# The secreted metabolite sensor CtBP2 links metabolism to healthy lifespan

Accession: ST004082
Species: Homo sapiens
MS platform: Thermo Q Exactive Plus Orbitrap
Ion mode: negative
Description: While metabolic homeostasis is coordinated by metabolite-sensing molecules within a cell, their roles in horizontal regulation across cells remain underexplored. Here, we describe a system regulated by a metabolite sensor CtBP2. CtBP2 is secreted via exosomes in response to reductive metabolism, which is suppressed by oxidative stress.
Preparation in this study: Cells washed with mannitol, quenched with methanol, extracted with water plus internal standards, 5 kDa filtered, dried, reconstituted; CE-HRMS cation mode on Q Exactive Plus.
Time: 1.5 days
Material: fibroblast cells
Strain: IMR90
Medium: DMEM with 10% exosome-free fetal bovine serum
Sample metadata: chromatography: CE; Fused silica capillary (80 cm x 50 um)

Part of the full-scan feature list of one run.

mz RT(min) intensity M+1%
877.107 4.24 1.5e4 20
975.084 4.24 5.0e3 -
307.151 4.26 5.9e3 -
174.947 4.28 3.6e4 -
344.979 4.28 4.7e3 -
76.970 4.28 1.7e4 -
254.913 4.31 7.6e3 -
155.002 4.32 1.1e4 -
434.239 4.35 3.3e4 25
432.856 4.35 1.0e4 -
108.996 4.39 3.6e4 -
608.836 4.40 6.1e3 -
467.188 4.40 2.3e4 -
527.209 4.40 2.1e4 -
565.165 4.40 1.9e4 -
663.141 4.40 8.1e3 -
176.936 4.42 3.1e4 -
314.905 4.42 9.4e3 -
510.859 4.42 7.8e3 -
207.012 4.42 4.9e3 -
76.970 4.46 1.6e4 -
409.145 4.46 4.8e3 -
94.981 4.47 4.4e4 -
108.996 4.47 3.4e4 -
154.947 4.48 5.4e3 -
423.161 4.48 4.9e3 -
174.947 4.49 4.0e4 -
216.135 4.49 1.6e4 -
158.925 4.51 1.0e4 -
98.974 4.51 6.7e3 -
194.946 4.53 2.1e5 -
390.900 4.53 6.5e4 -
488.877 4.53 2.8e4 -
610.799 4.53 2.7e4 -
586.854 4.53 1.8e4 -
414.845 4.53 7.7e3 -
176.936 4.53 2.8e4 -
76.970 4.55 1.7e4 -
684.830 4.55 5.0e3 -
144.992 4.55 4.7e3 -
